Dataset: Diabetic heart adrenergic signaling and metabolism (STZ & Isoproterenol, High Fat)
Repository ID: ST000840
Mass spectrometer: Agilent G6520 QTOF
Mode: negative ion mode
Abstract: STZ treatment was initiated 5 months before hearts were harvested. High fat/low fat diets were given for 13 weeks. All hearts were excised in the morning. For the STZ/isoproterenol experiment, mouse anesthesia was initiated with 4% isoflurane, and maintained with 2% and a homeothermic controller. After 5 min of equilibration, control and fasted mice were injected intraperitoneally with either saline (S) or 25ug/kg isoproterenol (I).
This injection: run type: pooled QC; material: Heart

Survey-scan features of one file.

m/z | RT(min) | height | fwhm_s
814.508 | 3.65 | 7.4e3 | 50
888.546 | 3.67 | 4.0e4 | 26
359.279 | 3.68 | 1.2e4 | 15
891.533 | 3.70 | 9.3e3 | 29
327.219 | 3.73 | 3.6e6 | 16
769.476 | 3.73 | 2.9e4 | 22
365.201 | 3.73 | 1.4e4 | 20
385.180 | 3.73 | 5.3e3 | 15
331.250 | 3.75 | 5.3e5 | 16
864.504 | 3.75 | 4.5e4 | 43
363.195 | 3.75 | 2.6e4 | 18
329.234 | 3.77 | 1.4e6 | 17
333.264 | 3.77 | 5.8e4 | 16
507.277 | 3.77 | 3.9e4 | 15
1156.758 | 3.78 | 1.4e4 | 15
509.291 | 3.78 | 1.3e4 | 16
285.243 | 3.78 | 6.6e3 | 14
310.137 | 3.78 | 6.2e3 | 37
367.215 | 3.78 | 4.7e3 | 25
130.080 | 3.80 | 1.1e5 | 37
335.280 | 3.80 | 1.5e4 | 17
325.202 | 3.80 | 8.1e3 | 17
317.234 | 3.83 | 4.9e3 | 12
315.218 | 3.85 | 1.0e4 | 15
303.220 | 3.88 | 2.0e6 | 16
819.491 | 3.88 | 1.2e4 | 24
198.997 | 3.88 | 5.5e3 | 11
305.235 | 3.90 | 6.1e5 | 16
307.251 | 3.90 | 3.2e5 | 16
483.278 | 3.92 | 2.0e4 | 16
1132.759 | 3.92 | 8.9e3 | 16
259.231 | 3.92 | 5.1e3 | 16
485.292 | 3.92 | 5.1e3 | 16
309.267 | 3.93 | 4.8e5 | 16
339.193 | 3.95 | 9.0e3 | 19
301.204 | 3.97 | 1.8e5 | 16
323.281 | 3.97 | 7.1e3 | 18
295.251 | 3.98 | 3.8e4 | 17
293.235 | 4.00 | 8.6e3 | 15
817.481 | 4.00 | 5.7e3 | 22
281.236 | 4.03 | 6.3e6 | 18
461.294 | 4.03 | 2.3e4 | 17
583.449 | 4.03 | 7.7e3 | 14
795.493 | 4.03 | 7.5e3 | 23
216.025 | 4.03 | 5.3e3 | 73
337.297 | 4.05 | 5.2e4 | 18
1110.773 | 4.05 | 2.9e4 | 18
377.220 | 4.05 | 7.7e3 | 18
217.020 | 4.07 | 2.3e4 | 73
463.307 | 4.07 | 5.3e3 | 16
317.206 | 4.07 | 4.5e3 | 7
283.251 | 4.08 | 1.4e6 | 17
179.046 | 4.10 | 3.9e4 | 26
1108.760 | 4.10 | 3.5e4 | 16
1086.773 | 4.10 | 7.9e3 | 16
315.197 | 4.10 | 6.3e3 | 7
279.221 | 4.12 | 1.1e7 | 17
774.518 | 4.12 | 5.7e4 | 21
459.279 | 4.12 | 4.5e4 | 14
581.434 | 4.12 | 8.3e3 | 13
766.513 | 4.13 | 8.0e4 | 22
269.236 | 4.13 | 7.5e4 | 14
375.208 | 4.13 | 7.7e3 | 17
215.022 | 4.15 | 6.7e4 | 73
267.221 | 4.15 | 5.5e4 | 13
1084.760 | 4.15 | 1.6e4 | 14
277.205 | 4.17 | 8.0e5 | 11
311.280 | 4.17 | 3.8e4 | 23
557.434 | 4.17 | 4.6e3 | 8
181.062 | 4.18 | 6.9e3 | 77
255.221 | 4.20 | 4.9e6 | 11
771.491 | 4.20 | 2.1e4 | 25
275.190 | 4.20 | 1.5e4 | 11
265.206 | 4.20 | 1.0e4 | 12
351.207 | 4.20 | 1.0e4 | 9
89.019 | 4.20 | 8.5e3 | 41
435.280 | 4.20 | 8.0e3 | 10
1060.762 | 4.20 | 5.9e3 | 10
1176.199 | 4.22 | 1.1e4 | 10
253.206 | 4.23 | 8.0e5 | 9
172.982 | 4.23 | 1.4e4 | 8
113.018 | 4.23 | 9.5e3 | 71
321.030 | 4.25 | 1.3e4 | 8
351.312 | 4.25 | 5.2e3 | 18
251.190 | 4.27 | 1.7e5 | 9
241.206 | 4.27 | 7.9e4 | 10
295.216 | 4.27 | 3.1e4 | 10
343.213 | 4.27 | 1.6e4 | 17
239.190 | 4.28 | 9.0e3 | 11
345.228 | 4.28 | 5.4e3 | 21
249.174 | 4.30 | 2.7e4 | 12
325.296 | 4.30 | 5.6e3 | 23
296.122 | 4.31 | 2.0e4 | 31
59.010 | 4.31 | 5.7e3 | 107
555.253 | 4.33 | 8.4e3 | 15
227.191 | 4.36 | 3.0e5 | 12
319.214 | 4.40 | 2.4e4 | 13
509.269 | 4.40 | 2.0e4 | 19
269.202 | 4.40 | 1.3e4 | 13
511.284 | 4.40 | 8.2e3 | 18
225.175 | 4.41 | 7.5e4 | 13
405.139 | 4.41 | 1.0e4 | 54
293.199 | 4.41 | 1.0e4 | 20
116.065 | 4.43 | 5.1e5 | 36
237.174 | 4.43 | 1.9e4 | 13
188.976 | 4.43 | 1.6e4 | 8
109.022 | 4.45 | 4.6e3 | 8
366.094 | 4.46 | 8.3e3 | 56
317.199 | 4.46 | 5.1e3 | 19
367.091 | 4.48 | 3.5e4 | 50
310.112 | 4.48 | 2.4e4 | 17
267.185 | 4.48 | 1.9e4 | 13
365.327 | 4.48 | 1.8e4 | 23
223.159 | 4.50 | 4.5e4 | 15
166.020 | 4.50 | 7.6e3 | 37
507.254 | 4.51 | 2.2e4 | 19
213.175 | 4.53 | 1.2e4 | 16
130.055 | 4.55 | 5.8e4 | 75
508.257 | 4.56 | 5.9e3 | 20
816.504 | 4.60 | 5.9e3 | 60
299.244 | 4.61 | 5.6e3 | 20
483.254 | 4.63 | 2.1e4 | 20
243.184 | 4.63 | 7.4e3 | 15
339.312 | 4.65 | 1.4e4 | 26
297.230 | 4.70 | 1.2e4 | 21
309.162 | 4.70 | 7.4e3 | 15
199.160 | 4.71 | 4.3e4 | 15
241.170 | 4.73 | 1.9e4 | 17
911.592 | 4.73 | 4.7e3 | 44
295.214 | 4.75 | 2.3e4 | 20
188.011 | 4.76 | 1.0e4 | 82
197.144 | 4.78 | 9.8e3 | 18
136.025 | 4.78 | 7.4e3 | 26
164.062 | 4.80 | 3.5e4 | 28
135.023 | 4.83 | 9.7e4 | 27
239.153 | 4.83 | 2.9e4 | 16
203.072 | 4.83 | 1.4e4 | 22
364.216 | 4.91 | 6.2e3 | 57
185.144 | 4.94 | 7.4e3 | 16
282.071 | 4.96 | 5.2e3 | 35
293.164 | 4.98 | 1.6e4 | 18
125.010 | 5.01 | 8.0e3 | 40
299.074 | 5.03 | 5.5e3 | 66
152.035 | 5.04 | 5.9e3 | 100
112.044 | 5.09 | 1.0e4 | 70
215.154 | 5.11 | 1.0e4 | 20
88.035 | 5.14 | 5.5e4 | 76
978.945 | 5.14 | 5.6e3 | 11
472.160 | 5.18 | 9.6e3 | 54
283.100 | 5.19 | 3.6e4 | 69
213.138 | 5.23 | 1.8e4 | 19
171.129 | 5.24 | 1.9e4 | 18
148.035 | 5.24 | 8.8e3 | 39
840.512 | 5.34 | 4.3e4 | 105
935.592 | 5.36 | 4.5e4 | 51
745.475 | 5.43 | 4.4e4 | 40
936.595 | 5.44 | 2.6e4 | 52
209.084 | 5.46 | 1.3e4 | 22
269.066 | 5.54 | 6.5e3 | 40
1073.602 | 5.56 | 6.8e3 | 36
153.046 | 5.56 | 5.9e3 | 20
267.061 | 5.58 | 3.3e5 | 41
227.118 | 5.58 | 1.3e4 | 20
420.107 | 5.58 | 1.2e4 | 35
303.036 | 5.59 | 1.5e4 | 41
771.490 | 5.59 | 5.7e3 | 53
291.154 | 5.61 | 1.4e4 | 36
268.063 | 5.62 | 4.2e4 | 40
1072.599 | 5.64 | 1.0e4 | 37
157.114 | 5.66 | 6.3e4 | 20
114.049 | 5.67 | 1.2e4 | 49
864.546 | 5.69 | 7.6e4 | 58
890.559 | 5.69 | 5.7e3 | 55
325.017 | 5.72 | 9.7e3 | 43
866.535 | 5.79 | 3.5e4 | 63
428.161 | 5.79 | 1.6e4 | 35
836.515 | 5.82 | 4.8e3 | 51
179.046 | 5.84 | 1.7e4 | 74
464.136 | 5.84 | 4.5e3 | 29
187.123 | 5.87 | 1.0e4 | 24
221.070 | 5.87 | 7.5e3 | 22
220.107 | 5.89 | 6.7e3 | 55
486.118 | 5.89 | 4.6e3 | 32
196.064 | 5.97 | 5.9e3 | 60
367.342 | 6.07 | 5.3e3 | 44
59.010 | 6.09 | 5.3e3 | 67
146.073 | 6.12 | 2.2e4 | 62
786.479 | 6.19 | 3.3e4 | 50
842.518 | 6.19 | 2.2e4 | 148
143.099 | 6.21 | 7.2e3 | 20
788.499 | 6.29 | 6.4e3 | 85
843.521 | 6.32 | 1.0e4 | 148
848.551 | 6.32 | 9.6e3 | 54
868.538 | 6.34 | 6.5e3 | 112
824.510 | 6.37 | 5.7e3 | 56
849.554 | 6.44 | 5.3e3 | 58
379.071 | 6.54 | 6.3e3 | 121
821.510 | 6.54 | 5.5e3 | 45
377.069 | 6.57 | 1.5e4 | 125
850.547 | 6.59 | 7.0e3 | 78
171.094 | 6.64 | 5.0e3 | 21
816.535 | 6.84 | 2.7e4 | 82
817.539 | 6.88 | 1.4e4 | 77
818.525 | 6.93 | 2.1e4 | 84
792.507 | 6.95 | 1.8e4 | 76
844.536 | 6.97 | 7.3e3 | 117
794.505 | 7.02 | 8.1e3 | 69
643.266 | 7.05 | 5.0e3 | 34
770.486 | 7.10 | 6.7e3 | 81
209.997 | 7.13 | 5.9e3 | 20
180.057 | 7.17 | 2.7e4 | 49
619.267 | 7.23 | 7.3e4 | 26
599.298 | 7.32 | 3.2e4 | 20
159.093 | 7.32 | 7.4e3 | 15
182.003 | 7.42 | 4.1e4 | 16
749.497 | 7.43 | 1.0e4 | 64
149.978 | 7.45 | 6.1e3 | 15
597.281 | 7.48 | 5.3e3 | 22
595.267 | 7.50 | 1.3e4 | 24
747.492 | 7.60 | 8.1e4 | 65
857.489 | 7.71 | 1.2e4 | 44
883.504 | 7.75 | 1.4e4 | 49
742.513 | 7.81 | 9.3e3 | 85
884.507 | 7.81 | 7.9e3 | 51
115.069 | 7.81 | 4.6e3 | 14
536.484 | 7.83 | 9.6e3 | 45
175.033 | 7.85 | 9.1e3 | 254
773.506 | 7.93 | 1.8e4 | 57
572.459 | 7.96 | 1.8e4 | 46
131.063 | 7.98 | 1.5e4 | 13
514.264 | 8.03 | 6.0e3 | 14
574.458 | 8.08 | 7.7e3 | 43
181.956 | 8.13 | 8.3e3 | 15
242.164 | 8.16 | 2.2e4 | 14
564.975 | 8.21 | 4.7e3 | 15
859.503 | 8.24 | 8.3e3 | 53
286.965 | 8.28 | 5.7e3 | 27
833.490 | 8.29 | 5.6e3 | 56
877.064 | 8.66 | 8.5e3 | 33
117.049 | 8.68 | 1.2e4 | 12
750.056 | 8.71 | 2.1e4 | 34
374.021 | 8.71 | 1.9e4 | 39
251.007 | 8.71 | 1.6e4 | 37
126.999 | 8.71 | 5.4e3 | 39
106.974 | 8.73 | 5.9e3 | 39
1061.583 | 8.73 | 5.3e3 | 26
753.049 | 8.73 | 4.9e3 | 34
1187.096 | 8.73 | 4.7e3 | 26
499.032 | 8.74 | 1.4e5 | 37
751.052 | 8.74 | 3.1e4 | 34
1124.089 | 8.74 | 1.7e4 | 29
1044.984 | 8.74 | 1.2e4 | 35
878.060 | 8.74 | 6.4e3 | 33
124.000 | 8.76 | 3.3e6 | 39
249.010 | 8.76 | 1.6e5 | 38
749.055 | 8.76 | 9.6e4 | 34
874.066 | 8.76 | 9.3e4 | 32
1186.596 | 8.76 | 6.7e3 | 26
624.043 | 8.78 | 4.7e4 | 35
999.077 | 8.78 | 1.7e4 | 32
1188.094 | 8.78 | 4.9e3 | 27
752.053 | 8.81 | 6.4e3 | 35
1021.058 | 8.82 | 1.3e4 | 41
79.952 | 8.82 | 7.6e3 | 35
1146.069 | 8.91 | 8.1e3 | 40
896.046 | 8.94 | 2.8e4 | 42
1023.055 | 8.94 | 6.0e3 | 42
771.036 | 8.96 | 4.4e4 | 45
646.024 | 8.96 | 1.5e4 | 47
523.010 | 8.97 | 1.3e4 | 50
396.002 | 8.97 | 9.7e3 | 51
190.044 | 8.97 | 6.4e3 | 11
118.044 | 8.97 | 6.3e3 | 45
1168.051 | 8.99 | 4.6e3 | 18
1043.039 | 9.01 | 7.9e3 | 15
521.013 | 9.02 | 6.2e4 | 50
918.027 | 9.02 | 1.2e4 | 15
957.568 | 9.02 | 1.2e4 | 53
793.016 | 9.06 | 2.3e4 | 15
668.005 | 9.06 | 6.5e3 | 15
1065.019 | 9.06 | 5.3e3 | 12
270.991 | 9.07 | 1.9e5 | 24
166.008 | 9.07 | 3.2e4 | 11
940.008 | 9.07 | 7.1e3 | 11
814.997 | 9.09 | 1.3e4 | 11
542.994 | 9.11 | 3.9e4 | 13
689.985 | 9.11 | 4.9e3 | 11
417.983 | 9.12 | 4.2e4 | 14
836.978 | 9.12 | 9.2e3 | 10
564.975 | 9.14 | 3.1e4 | 11
983.969 | 9.14 | 4.7e3 | 11
711.966 | 9.16 | 1.3e4 | 9
858.960 | 9.17 | 6.7e3 | 9
439.037 | 9.19 | 2.0e4 | 15
586.029 | 9.19 | 7.2e3 | 13
475.940 | 9.19 | 5.9e3 | 12
196.018 | 9.21 | 1.2e4 | 12
314.026 | 9.21 | 9.1e3 | 26
151.993 | 9.21 | 8.9e3 | 13
292.045 | 9.22 | 7.4e4 | 22
181.956 | 9.22 | 1.3e4 | 38
607.082 | 9.22 | 5.5e3 | 15
178.008 | 9.24 | 1.7e4 | 14
496.994 | 9.26 | 6.8e3 | 14
183.953 | 9.26 | 5.5e3 | 34
460.091 | 9.29 | 1.7e4 | 18
174.078 | 9.29 | 1.3e4 | 22
109.034 | 9.29 | 8.5e3 | 26
628.146 | 9.29 | 5.4e3 | 34
482.073 | 9.29 | 4.7e3 | 21
127.043 | 9.31 | 6.4e4 | 27
131.074 | 9.31 | 2.0e4 | 24
350.001 | 9.31 | 1.1e4 | 22
518.047 | 9.31 | 7.6e3 | 19
145.053 | 9.32 | 5.4e5 | 26
128.029 | 9.32 | 2.3e4 | 29
207.031 | 9.32 | 8.1e3 | 8
335.079 | 9.34 | 1.8e4 | 20
342.124 | 9.34 | 5.8e3 | 17
313.098 | 9.36 | 9.1e4 | 18
481.145 | 9.36 | 1.3e4 | 16
227.053 | 9.37 | 1.5e4 | 25
371.055 | 9.37 | 1.4e4 | 17
203.009 | 9.39 | 3.6e4 | 23
503.125 | 9.39 | 5.8e3 | 16
539.105 | 9.41 | 7.4e3 | 17
393.036 | 9.42 | 6.0e3 | 18
167.034 | 9.44 | 7.5e4 | 26
357.061 | 9.44 | 1.1e4 | 19
207.029 | 9.44 | 1.0e4 | 18
249.033 | 9.45 | 5.6e3 | 19
124.989 | 9.47 | 1.1e4 | 11
168.036 | 9.49 | 5.1e3 | 25
568.245 | 9.50 | 1.3e4 | 17
224.991 | 9.52 | 8.9e3 | 25
894.565 | 9.65 | 6.3e3 | 74
59.010 | 9.67 | 5.9e3 | 49
141.008 | 9.72 | 1.6e4 | 51
228.920 | 9.72 | 5.1e3 | 21
122.960 | 9.74 | 8.8e3 | 28
188.929 | 9.77 | 1.2e4 | 24
246.886 | 9.77 | 5.7e3 | 26
126.002 | 9.77 | 5.0e3 | 20
892.576 | 9.80 | 1.2e4 | 219
104.029 | 9.89 | 7.7e3 | 23
176.034 | 9.95 | 5.1e3 | 25
325.093 | 10.05 | 7.1e3 | 29
909.519 | 10.07 | 1.4e4 | 36
131.038 | 10.09 | 1.3e4 | 26
212.010 | 10.13 | 5.4e3 | 30
154.053 | 10.17 | 4.6e4 | 32
92.922 | 10.23 | 7.2e3 | 31
869.537 | 10.33 | 8.5e3 | 32
870.533 | 10.37 | 8.1e3 | 33
699.451 | 10.37 | 7.5e3 | 22
268.788 | 10.38 | 9.1e3 | 19
270.785 | 10.38 | 5.9e3 | 18
94.919 | 10.38 | 5.1e3 | 31
145.044 | 10.42 | 3.4e4 | 10
868.534 | 10.42 | 1.6e4 | 31
300.026 | 10.42 | 1.1e4 | 9
266.791 | 10.42 | 5.3e3 | 19
270.963 | 10.47 | 4.7e3 | 5
246.886 | 10.53 | 5.0e3 | 34
188.929 | 10.58 | 7.8e3 | 43
192.997 | 10.58 | 5.0e3 | 19
110.999 | 10.63 | 8.2e3 | 15
108.984 | 10.63 | 7.6e3 | 15
148.975 | 10.63 | 6.2e3 | 16
89.019 | 10.63 | 5.9e3 | 16
114.017 | 10.65 | 2.1e4 | 17
223.008 | 10.65 | 7.2e3 | 12
87.003 | 10.65 | 5.2e3 | 14
187.032 | 10.67 | 1.1e6 | 17
186.036 | 10.67 | 2.8e5 | 16
201.030 | 10.67 | 3.9e4 | 7
1009.994 | 10.67 | 3.6e4 | 14
115.014 | 10.68 | 8.6e4 | 16
221.000 | 10.68 | 1.2e4 | 17
171.018 | 10.68 | 7.2e3 | 16
146.974 | 10.68 | 6.5e3 | 14
293.020 | 10.68 | 5.0e3 | 9
922.587 | 10.70 | 7.9e3 | 13
103.034 | 10.73 | 5.3e3 | 8
181.040 | 10.75 | 5.8e3 | 10
201.046 | 10.76 | 3.5e4 | 5
200.050 | 10.76 | 8.7e3 | 6
287.045 | 10.78 | 6.4e3 | 8
189.031 | 10.83 | 2.3e4 | 6
122.960 | 10.85 | 6.5e3 | 58
965.969 | 10.85 | 6.1e3 | 10
226.078 | 10.95 | 6.8e3 | 10
240.074 | 10.95 | 6.8e3 | 11
452.159 | 10.95 | 5.7e3 | 13
218.092 | 10.96 | 3.7e5 | 10
146.073 | 10.96 | 2.1e4 | 11
445.183 | 10.96 | 1.8e4 | 8
276.049 | 10.96 | 8.6e3 | 10
254.067 | 10.96 | 6.9e3 | 12
316.107 | 10.96 | 6.5e3 | 11
